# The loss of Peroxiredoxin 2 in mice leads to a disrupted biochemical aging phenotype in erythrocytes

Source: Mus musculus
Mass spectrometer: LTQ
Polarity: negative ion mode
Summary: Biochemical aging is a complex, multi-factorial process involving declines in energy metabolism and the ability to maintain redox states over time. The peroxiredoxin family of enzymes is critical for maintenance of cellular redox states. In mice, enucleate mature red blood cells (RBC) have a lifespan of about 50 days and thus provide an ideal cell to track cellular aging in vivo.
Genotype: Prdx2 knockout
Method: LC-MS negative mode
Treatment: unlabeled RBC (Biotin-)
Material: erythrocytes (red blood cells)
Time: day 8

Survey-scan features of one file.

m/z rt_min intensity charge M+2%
635.5 5.40 3.2e3 - -
864.2 5.40 2.8e3 - -
398.5 5.41 1.1e4 - -
841.1 5.41 9.5e3 - -
320.7 5.41 7.1e3 - -
636.7 5.41 6.6e3 - -
872.2 5.41 5.6e3 - -
748.7 5.41 5.2e3 - -
850.3 5.41 4.3e3 - -
438.5 5.41 4.2e3 - -
694.3 5.41 3.7e3 - -
266.3 5.41 3.5e3 - -
216.3 5.41 3.5e3 - -
562.6 5.41 3.0e3 - -
903.4 5.41 1.9e3 - -
837.1 5.42 1.0e4 - -
258.5 5.42 6.5e3 - -
471.3 5.42 6.1e3 - -
888.4 5.42 5.6e3 - -
722.6 5.42 5.1e3 - -
716.5 5.42 4.9e3 - -
766.8 5.42 4.7e3 - -
795.5 5.42 4.6e3 1 -
458.3 5.42 4.0e3 - -
369.3 5.42 3.8e3 - -
680.4 5.42 3.8e3 - -
470.4 5.42 3.5e3 - -
927.5 5.42 2.9e3 - -
526.8 5.42 2.4e3 - -
392.6 5.42 1.3e4 - -
235.3 5.42 7.5e3 - -
809.1 5.42 6.6e3 - -
497.3 5.42 5.9e3 - -
513.3 5.42 5.0e3 - -
645.6 5.42 4.1e3 - -
738.5 5.42 2.3e3 - -
499.3 5.43 9.6e3 - -
349.3 5.43 8.1e3 - -
365.4 5.43 7.8e3 - -
417.2 5.43 6.5e3 - -
